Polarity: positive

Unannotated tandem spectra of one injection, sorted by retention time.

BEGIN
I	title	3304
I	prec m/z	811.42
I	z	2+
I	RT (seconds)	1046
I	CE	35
1359.31, 3; 1223.54, 3; 1222.61, 7; 1221.73, 5
1166.62, 5; 1165.60, 21; 1164.49, 9; 1066.47, 8
1065.51, 4; 995.49, 4; 994.44, 2; 794.42, 3
793.55, 10; 788.50, 22; 787.89, 3; 737.46, 29
736.76, 100; 727.94, 5; 723.54, 3; 722.76, 14
714.31, 2; 680.49, 48; 679.89, 15; 666.88, 3
666.10, 17; 456.22, 3; 438.82, 2; 308.29, 3
END

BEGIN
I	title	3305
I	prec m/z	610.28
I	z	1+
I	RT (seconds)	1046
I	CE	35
593.23, 5; 592.31, 3; 578.24, 38; 577.23, 4
449.31, 95; 448.27, 64; 437.16, 9; 436.22, 7
435.32, 3; 405.10, 2; 398.26, 100; 397.23, 57
381.33, 3; 369.28, 10; 368.29, 6; 366.22, 13
365.25, 11; 337.25, 3; 334.43, 2; 237.24, 4
236.10, 6; 224.22, 4; 196.20, 4; 195.18, 16
192.19, 2; 174.14, 2
END

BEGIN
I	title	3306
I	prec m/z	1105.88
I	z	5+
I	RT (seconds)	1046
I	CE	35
1966.89, 4; 1899.05, 7; 1898.13, 10; 1863.30, 6
1478.84, 6; 1478.02, 30; 1445.72, 25; 1444.98, 58
1439.68, 7; 1353.93, 100; 1349.59, 17; 1346.49, 4
1332.38, 8; 1321.75, 7; 1318.35, 12; 1311.55, 6
1297.26, 4; 1286.25, 4; 1087.20, 4; 1083.41, 12
1079.93, 5; 1077.77, 4; 981.57, 4; 980.57, 7
755.43, 4; 740.39, 5; 598.10, 12; 490.98, 5
END

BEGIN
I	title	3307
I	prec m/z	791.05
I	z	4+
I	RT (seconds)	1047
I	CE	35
1025.67, 13; 1010.67, 34; 1006.68, 22; 1005.84, 9
1005.10, 10; 1000.36, 46; 998.72, 8; 995.36, 9
994.42, 22; 979.60, 8; 973.86, 7; 963.58, 40
962.37, 7; 957.63, 9; 951.42, 49; 942.13, 11
779.99, 12; 775.32, 100; 772.67, 22; 771.58, 6
770.89, 34; 768.21, 24; 765.76, 9; 764.30, 11
756.59, 9; 750.69, 14; 748.65, 14; 746.32, 8
END

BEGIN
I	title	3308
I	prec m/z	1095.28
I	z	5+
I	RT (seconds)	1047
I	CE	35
1871.86, 5; 1528.91, 6; 1460.42, 8; 1459.71, 16
1450.61, 7; 1427.18, 78; 1426.57, 11; 1420.89, 6
1415.23, 6; 1340.26, 100; 1336.38, 5; 1335.67, 14
1333.03, 5; 1331.29, 9; 1328.77, 7; 1322.74, 17
1318.27, 5; 1308.21, 6; 1304.51, 11; 1293.55, 7
1290.66, 6; 1268.22, 8; 1075.64, 5; 1068.62, 8
1061.60, 5; 598.55, 5; 597.90, 5; 491.02, 6
END

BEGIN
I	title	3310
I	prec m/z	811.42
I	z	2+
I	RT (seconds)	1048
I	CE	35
1222.53, 8; 1221.68, 5; 1166.49, 4; 1165.53, 20
1164.47, 9; 1137.63, 3; 1067.54, 2; 1066.54, 8
1065.41, 4; 995.47, 4; 994.62, 2; 794.47, 2
793.66, 12; 788.49, 25; 737.41, 39; 736.71, 100
728.19, 8; 723.01, 15; 680.57, 67; 679.79, 9
671.54, 3; 667.18, 2; 666.30, 17; 421.19, 2
308.23, 4
END

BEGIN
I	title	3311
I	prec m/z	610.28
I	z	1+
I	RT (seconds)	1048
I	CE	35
593.16, 6; 592.26, 5; 578.31, 34; 449.20, 100
448.21, 55; 437.13, 11; 436.19, 6; 435.25, 3
434.33, 2; 413.37, 2; 398.18, 99; 397.22, 50
380.02, 2; 369.30, 9; 368.18, 8; 366.22, 11
365.41, 9; 349.18, 2; 237.21, 4; 236.18, 7
196.20, 4; 195.18, 15; 174.23, 3
END

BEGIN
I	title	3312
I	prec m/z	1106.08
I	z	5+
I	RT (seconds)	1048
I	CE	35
1967.55, 8; 1899.24, 5; 1898.40, 10; 1864.03, 6
1749.57, 4; 1619.91, 5; 1479.10, 11; 1478.18, 22
1446.14, 4; 1445.40, 45; 1444.78, 27; 1440.00, 8
1439.10, 5; 1353.95, 100; 1349.78, 9; 1347.17, 8
1336.71, 5; 1336.10, 7; 1318.54, 12; 1311.68, 17
1302.68, 6; 1286.96, 4; 1236.15, 4; 1083.51, 5
1079.82, 10; 1074.14, 9; 980.61, 5; 598.14, 10
END

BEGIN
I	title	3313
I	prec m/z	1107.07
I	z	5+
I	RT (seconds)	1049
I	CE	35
1899.28, 6; 1863.04, 5; 1685.70, 6; 1479.00, 24
1478.31, 16; 1445.83, 86; 1445.06, 20; 1440.34, 5
1439.38, 6; 1354.34, 100; 1350.64, 6; 1350.01, 14
1347.40, 5; 1322.34, 11; 1318.67, 8; 1312.54, 8
1311.82, 12; 1304.21, 5; 1302.94, 7; 1083.85, 10
1080.04, 12; 1078.14, 12; 1074.40, 5; 981.60, 5
980.57, 5; 798.29, 5; 598.11, 8; 490.79, 5
END

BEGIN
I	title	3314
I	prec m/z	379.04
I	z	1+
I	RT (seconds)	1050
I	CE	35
310.98, 100; 310.00, 31
END

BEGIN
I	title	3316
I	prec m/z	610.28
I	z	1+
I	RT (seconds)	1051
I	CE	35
593.36, 3; 592.30, 3; 578.31, 37; 577.20, 6
449.29, 95; 448.24, 49; 437.14, 13; 436.23, 10
435.15, 4; 434.18, 2; 398.23, 100; 397.25, 58
369.24, 10; 368.08, 8; 366.28, 13; 365.13, 8
337.21, 3; 336.28, 3; 237.17, 6; 236.27, 7
196.22, 6; 195.13, 15; 174.19, 4
END

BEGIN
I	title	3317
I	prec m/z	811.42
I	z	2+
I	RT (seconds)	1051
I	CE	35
1223.60, 4; 1222.50, 9; 1221.55, 5; 1166.56, 5
1165.56, 21; 1164.53, 8; 1067.39, 2; 1066.50, 7
1065.49, 4; 995.43, 4; 802.18, 2; 794.08, 5
793.33, 8; 788.92, 5; 788.32, 15; 737.44, 26
736.73, 100; 728.15, 6; 722.94, 17; 680.89, 19
680.18, 53; 666.98, 3; 666.21, 12; 308.11, 2
END

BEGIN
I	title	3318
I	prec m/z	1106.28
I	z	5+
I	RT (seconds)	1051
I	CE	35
1967.77, 8; 1899.29, 5; 1898.58, 4; 1685.53, 5
1684.20, 3; 1478.96, 12; 1478.19, 25; 1445.70, 29
1445.06, 41; 1439.18, 8; 1353.96, 100; 1350.23, 7
1349.41, 16; 1344.10, 4; 1336.16, 4; 1321.89, 3
1318.30, 9; 1312.33, 6; 1311.36, 8; 1302.41, 4
1083.62, 9; 1080.01, 4; 1077.77, 9; 1048.57, 3
980.58, 7; 597.77, 9; 490.79, 7; 482.35, 3
END

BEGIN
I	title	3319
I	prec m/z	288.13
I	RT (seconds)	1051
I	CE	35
270.15, 51; 177.12, 100; 145.20, 3; 138.22, 42
112.21, 95; 95.17, 45
END

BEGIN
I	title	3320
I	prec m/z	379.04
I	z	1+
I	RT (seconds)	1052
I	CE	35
311.03, 100; 310.13, 39
END

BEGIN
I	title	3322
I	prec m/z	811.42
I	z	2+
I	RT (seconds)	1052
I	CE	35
1223.48, 2; 1222.54, 7; 1221.61, 4; 1166.49, 5
1165.60, 16; 1164.75, 8; 1067.47, 2; 1066.46, 6
1065.53, 6; 995.40, 4; 994.36, 2; 801.93, 3
794.43, 3; 793.69, 10; 788.45, 18; 737.88, 3
736.94, 100; 728.39, 2; 727.75, 3; 723.49, 2
722.76, 13; 680.52, 53; 679.76, 13; 671.59, 4
666.93, 4; 666.23, 16
END

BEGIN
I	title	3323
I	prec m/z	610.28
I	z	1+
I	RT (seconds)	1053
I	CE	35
593.32, 4; 592.30, 4; 578.23, 42; 577.27, 14
449.20, 100; 448.18, 97; 437.14, 13; 436.19, 13
435.48, 3; 434.33, 3; 404.22, 2; 398.27, 98
397.25, 87; 380.31, 2; 369.28, 10; 368.24, 9
367.35, 3; 366.32, 14; 365.20, 13; 337.25, 2
237.27, 4; 236.14, 9; 224.30, 3; 196.22, 5
195.13, 22; 192.17, 2; 174.12, 4
END

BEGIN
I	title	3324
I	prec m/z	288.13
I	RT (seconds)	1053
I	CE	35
270.17, 52; 177.09, 100; 145.13, 2; 138.23, 45
112.20, 96; 95.18, 46
END

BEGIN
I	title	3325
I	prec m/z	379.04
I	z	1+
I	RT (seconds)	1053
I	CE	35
310.98, 100; 309.99, 30
END

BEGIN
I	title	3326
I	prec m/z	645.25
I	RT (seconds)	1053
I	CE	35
633.51, 15; 630.40, 33; 627.13, 100; 617.94, 90
615.68, 26; 603.85, 32; 585.67, 28; 581.01, 16
580.40, 16; 561.69, 10; 530.16, 30; 521.48, 9
515.14, 14; 503.12, 14; 495.96, 9; 483.10, 24
465.11, 26; 455.25, 11; 453.28, 10; 439.03, 23
436.13, 41; 399.41, 24; 393.43, 38; 385.18, 13
365.21, 11; 341.95, 12; 303.00, 55; 254.11, 12
END

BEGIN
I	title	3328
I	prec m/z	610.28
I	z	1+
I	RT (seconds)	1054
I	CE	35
593.22, 3; 591.96, 4; 578.24, 30; 577.45, 6
449.15, 100; 448.21, 59; 437.31, 9; 436.31, 9
435.43, 3; 434.34, 2; 414.38, 3; 398.20, 90
397.19, 57; 369.22, 9; 368.22, 7; 366.24, 10
365.28, 8; 349.17, 2; 337.39, 3; 336.25, 2
237.19, 4; 236.21, 9; 196.18, 5; 195.11, 14
174.20, 4
END

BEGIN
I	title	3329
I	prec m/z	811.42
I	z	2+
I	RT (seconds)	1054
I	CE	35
1223.52, 4; 1222.55, 8; 1221.49, 3; 1166.55, 5
1165.60, 15; 1164.59, 11; 1067.54, 2; 1066.45, 7
1065.40, 3; 995.42, 5; 994.41, 3; 802.02, 4
793.59, 9; 788.52, 19; 737.93, 5; 737.04, 100
736.42, 25; 727.81, 5; 723.66, 3; 722.76, 15
681.02, 11; 680.27, 55; 671.58, 3; 666.93, 2
666.26, 10; 665.39, 2; 439.20, 2; 308.23, 2
END

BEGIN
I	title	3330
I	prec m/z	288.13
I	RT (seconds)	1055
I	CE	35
270.07, 53; 177.07, 89; 138.18, 46; 112.18, 100
95.26, 41
END

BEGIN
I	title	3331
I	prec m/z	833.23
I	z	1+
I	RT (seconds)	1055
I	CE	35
813.48, 3; 670.85, 31; 509.05, 43; 347.15, 100
332.19, 7
END

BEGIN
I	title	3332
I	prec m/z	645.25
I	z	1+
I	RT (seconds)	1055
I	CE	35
627.21, 100; 625.33, 7; 620.04, 30; 613.26, 16
606.68, 13; 599.56, 12; 583.08, 10; 580.46, 26
571.83, 12; 570.27, 9; 568.41, 8; 547.30, 9
543.34, 7; 524.41, 19; 480.23, 8; 466.03, 8
465.32, 8; 438.99, 10; 436.17, 31; 419.80, 7
414.53, 10; 376.38, 16; 349.78, 15; 335.28, 10
332.96, 7; 314.14, 14; 229.15, 14; 213.15, 10
END

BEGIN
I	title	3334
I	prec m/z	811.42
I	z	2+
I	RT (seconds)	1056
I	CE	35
1222.44, 7; 1221.50, 3; 1166.54, 3; 1165.53, 16
1164.52, 8; 1066.42, 7; 1065.43, 4; 995.49, 3
994.40, 2; 794.05, 5; 793.20, 5; 789.05, 4
788.28, 17; 780.22, 3; 737.99, 2; 736.89, 100
728.03, 5; 723.46, 5; 722.71, 12; 680.91, 16
680.17, 41; 671.55, 2; 666.92, 3; 666.23, 12
END

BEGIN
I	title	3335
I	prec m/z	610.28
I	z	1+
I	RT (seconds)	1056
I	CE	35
593.24, 4; 592.22, 6; 578.21, 33; 577.33, 4
561.18, 3; 449.21, 100; 448.17, 57; 437.11, 11
436.20, 6; 435.32, 2; 405.07, 2; 398.25, 95
397.20, 51; 381.34, 3; 369.25, 9; 368.27, 4
367.27, 4; 366.23, 12; 365.18, 7; 337.25, 3
237.18, 4; 236.15, 6; 225.18, 2; 196.19, 7
195.13, 17; 192.32, 2; 174.23, 4
END

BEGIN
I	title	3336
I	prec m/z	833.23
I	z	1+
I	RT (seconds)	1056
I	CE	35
779.30, 5; 775.52, 2; 758.91, 3; 755.72, 3
702.29, 2; 670.94, 32; 508.97, 51; 480.11, 3
347.13, 100; 332.19, 10; 331.26, 4
END

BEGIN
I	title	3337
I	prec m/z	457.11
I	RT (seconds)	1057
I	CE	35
439.09, 100; 359.12, 3
END

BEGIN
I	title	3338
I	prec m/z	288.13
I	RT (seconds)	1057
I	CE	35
270.18, 51; 177.11, 100; 145.16, 3; 138.26, 43
112.20, 97; 95.22, 44
END

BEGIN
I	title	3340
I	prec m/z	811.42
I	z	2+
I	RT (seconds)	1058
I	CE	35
1223.66, 2; 1222.56, 8; 1221.55, 3; 1166.53, 5
1165.52, 15; 1164.70, 8; 1066.36, 5; 1065.29, 3
995.46, 4; 994.42, 2; 793.63, 8; 789.01, 6
788.31, 14; 738.00, 4; 736.89, 100; 728.16, 5
723.42, 3; 722.71, 10; 681.35, 3; 680.34, 51
671.72, 3; 666.84, 4; 666.16, 10
END

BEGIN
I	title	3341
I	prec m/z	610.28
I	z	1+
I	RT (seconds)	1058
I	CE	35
593.22, 4; 592.11, 4; 578.32, 34; 577.32, 10
561.42, 2; 449.18, 100; 448.15, 71; 437.25, 10
436.23, 13; 435.31, 5; 434.14, 3; 398.22, 100
397.19, 69; 381.31, 3; 369.29, 10; 368.23, 9
366.24, 13; 365.20, 10; 354.31, 3; 334.13, 2
237.15, 4; 236.25, 8; 224.19, 3; 196.09, 6
195.16, 21; 174.24, 3
END

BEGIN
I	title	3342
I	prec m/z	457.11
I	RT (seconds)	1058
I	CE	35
439.11, 100; 359.20, 2
END

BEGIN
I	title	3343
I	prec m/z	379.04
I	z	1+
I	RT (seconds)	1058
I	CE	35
311.00, 100; 309.99, 31
END

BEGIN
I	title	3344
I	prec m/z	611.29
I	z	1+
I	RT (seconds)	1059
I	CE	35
594.29, 5; 593.17, 6; 579.35, 55; 578.13, 6
562.39, 3; 450.28, 100; 449.23, 94; 448.23, 25
438.23, 14; 437.17, 10; 436.08, 7; 399.26, 92
398.32, 95; 397.20, 34; 382.24, 2; 370.26, 7
369.27, 9; 368.17, 4; 367.31, 13; 366.23, 10
365.35, 8; 238.22, 3; 237.18, 5; 236.19, 5
197.13, 3; 196.17, 10; 195.17, 12; 174.27, 3
END

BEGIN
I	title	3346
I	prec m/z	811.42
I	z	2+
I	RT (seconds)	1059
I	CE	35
1223.67, 2; 1222.54, 8; 1221.54, 4; 1166.58, 7
1165.51, 20; 1164.57, 11; 1067.50, 3; 1066.44, 9
1065.45, 4; 995.36, 4; 994.47, 3; 802.11, 4
794.10, 7; 793.33, 5; 788.54, 25; 737.47, 35
736.77, 100; 728.54, 3; 727.77, 3; 723.14, 12
722.52, 5; 681.39, 4; 680.34, 66; 666.88, 5
666.16, 13; 308.40, 2
END

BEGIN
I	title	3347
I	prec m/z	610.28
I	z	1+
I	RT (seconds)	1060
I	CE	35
593.38, 6; 592.28, 4; 578.33, 41; 577.25, 6
449.30, 100; 448.22, 64; 437.23, 12; 436.22, 9
414.28, 4; 398.28, 95; 397.19, 56; 381.39, 4
369.19, 11; 368.13, 7; 366.18, 11; 365.33, 6
349.29, 3; 237.36, 3; 236.41, 6; 224.20, 3
196.26, 5; 195.10, 12
END

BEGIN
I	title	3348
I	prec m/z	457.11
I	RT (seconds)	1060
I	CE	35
439.12, 100; 359.17, 3
END

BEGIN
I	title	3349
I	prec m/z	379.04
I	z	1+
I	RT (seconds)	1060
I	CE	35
311.00, 100; 310.00, 32
END

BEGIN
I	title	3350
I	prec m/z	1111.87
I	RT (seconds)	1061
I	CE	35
1089.09, 14; 1088.26, 35; 1085.84, 10; 1085.23, 22
1084.02, 10; 1083.23, 100; 1080.05, 43; 1076.48, 21
1068.98, 15; 1062.22, 9; 1043.64, 10; 1030.28, 9
1009.68, 19; 1008.53, 19; 980.79, 11; 916.34, 25
912.68, 12; 880.58, 9; 812.77, 19; 811.87, 23
783.39, 22; 754.37, 10; 612.57, 14; 611.89, 49
554.47, 21; 504.62, 25; 496.20, 9; 490.83, 13
END

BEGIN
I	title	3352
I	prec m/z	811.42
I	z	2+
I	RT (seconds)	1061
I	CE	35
1359.62, 3; 1223.43, 2; 1222.52, 8; 1221.57, 4
1166.61, 5; 1165.57, 19; 1164.68, 10; 1066.46, 7
1065.43, 4; 995.40, 5; 994.42, 3; 793.78, 11
788.49, 21; 737.91, 4; 736.96, 100; 736.36, 14
728.36, 3; 727.71, 3; 723.60, 4; 722.78, 15
680.96, 14; 680.22, 52; 671.68, 2; 666.35, 19
439.29, 2; 308.22, 2
END

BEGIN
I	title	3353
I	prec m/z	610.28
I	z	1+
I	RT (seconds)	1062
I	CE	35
593.22, 5; 592.21, 4; 578.30, 36; 577.29, 9
449.16, 95; 448.20, 63; 437.25, 15; 436.16, 9
435.25, 4; 434.16, 2; 414.13, 2; 398.17, 100
397.16, 64; 381.35, 2; 369.19, 9; 368.12, 6
366.18, 17; 365.20, 10; 336.11, 2; 237.25, 5
236.28, 9; 196.21, 6; 195.18, 17; 192.29, 2
174.22, 3
END

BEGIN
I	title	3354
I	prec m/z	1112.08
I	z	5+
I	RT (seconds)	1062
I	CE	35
1967.39, 12; 1898.71, 12; 1898.06, 6; 1863.11, 9
1478.60, 10; 1477.91, 37; 1471.97, 9; 1445.99, 10
1445.24, 85; 1444.63, 12; 1440.06, 10; 1361.02, 100
1356.53, 20; 1353.78, 7; 1343.27, 12; 1329.03, 12
1322.14, 9; 1318.87, 14; 1318.01, 8; 1311.60, 18
1089.06, 8; 1085.88, 7; 1085.18, 10; 1083.36, 16
1080.12, 15; 812.07, 6; 611.95, 12; 504.87, 6
END

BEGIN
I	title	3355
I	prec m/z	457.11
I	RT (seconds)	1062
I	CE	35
439.12, 100; 359.18, 3
END

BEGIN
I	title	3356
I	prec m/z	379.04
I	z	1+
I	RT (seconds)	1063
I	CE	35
311.03, 100; 309.99, 35
END

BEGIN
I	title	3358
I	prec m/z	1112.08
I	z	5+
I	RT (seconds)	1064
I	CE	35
1899.03, 6; 1898.09, 5; 1862.58, 7; 1478.47, 41
1468.83, 6; 1463.27, 9; 1446.06, 6; 1445.21, 81
1439.31, 18; 1433.07, 5; 1360.87, 100; 1356.91, 15
1356.30, 11; 1352.43, 8; 1329.23, 8; 1318.32, 12
1313.89, 7; 1311.69, 8; 1304.45, 5; 1092.44, 6
1088.90, 5; 1085.33, 7; 1083.29, 10; 1079.88, 7
1065.77, 5; 1008.40, 7; 812.41, 7; 611.90, 5
END

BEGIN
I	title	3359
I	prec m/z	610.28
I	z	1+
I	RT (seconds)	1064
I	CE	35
593.10, 4; 592.22, 4; 578.27, 38; 577.26, 6
449.18, 100; 448.17, 61; 437.10, 13; 436.16, 10
435.47, 4; 414.19, 4; 404.27, 2; 398.21, 99
397.20, 54; 380.21, 2; 369.26, 8; 368.20, 8
367.31, 2; 366.19, 15; 365.18, 7; 349.24, 2
337.26, 4; 237.21, 4; 236.25, 9; 224.22, 3
196.25, 6; 195.14, 16; 175.32, 3; 174.31, 2
END

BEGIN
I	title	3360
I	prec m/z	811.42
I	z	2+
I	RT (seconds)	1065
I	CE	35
1222.64, 4; 1221.72, 2; 1166.57, 3; 1165.51, 17
1164.45, 7; 1066.50, 6; 1065.52, 4; 995.58, 2
794.35, 3; 793.66, 5; 788.46, 19; 737.91, 4
736.90, 100; 728.58, 4; 727.77, 2; 723.37, 5
722.71, 10; 681.00, 10; 680.25, 36; 666.97, 3
666.23, 12; 308.29, 2
END

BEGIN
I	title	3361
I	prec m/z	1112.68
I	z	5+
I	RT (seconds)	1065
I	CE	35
1967.31, 6; 1899.68, 11; 1898.80, 8; 1863.52, 6
1478.94, 37; 1478.25, 14; 1473.20, 6; 1445.98, 100
1445.09, 27; 1439.74, 8; 1361.75, 68; 1361.11, 63
1356.90, 24; 1354.32, 13; 1343.97, 6; 1343.36, 9
1336.70, 10; 1329.20, 14; 1325.00, 9; 1318.50, 13
1312.74, 8; 1311.93, 13; 1304.68, 7; 1302.82, 7
1085.45, 6; 1083.75, 16; 1080.23, 10; 612.47, 6
END

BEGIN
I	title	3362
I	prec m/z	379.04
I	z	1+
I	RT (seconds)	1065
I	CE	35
310.96, 100; 310.00, 31
END

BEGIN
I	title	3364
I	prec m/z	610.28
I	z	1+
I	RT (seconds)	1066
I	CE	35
593.29, 3; 592.36, 2; 578.36, 34; 577.25, 6
449.16, 98; 448.16, 67; 437.10, 12; 436.20, 10
435.07, 2; 434.21, 2; 398.20, 100; 397.17, 61
381.33, 2; 369.13, 6; 368.15, 6; 366.19, 14
365.22, 9; 349.31, 3; 337.30, 4; 237.26, 4
236.23, 6; 224.29, 4; 196.26, 6; 195.16, 17
174.24, 4
END
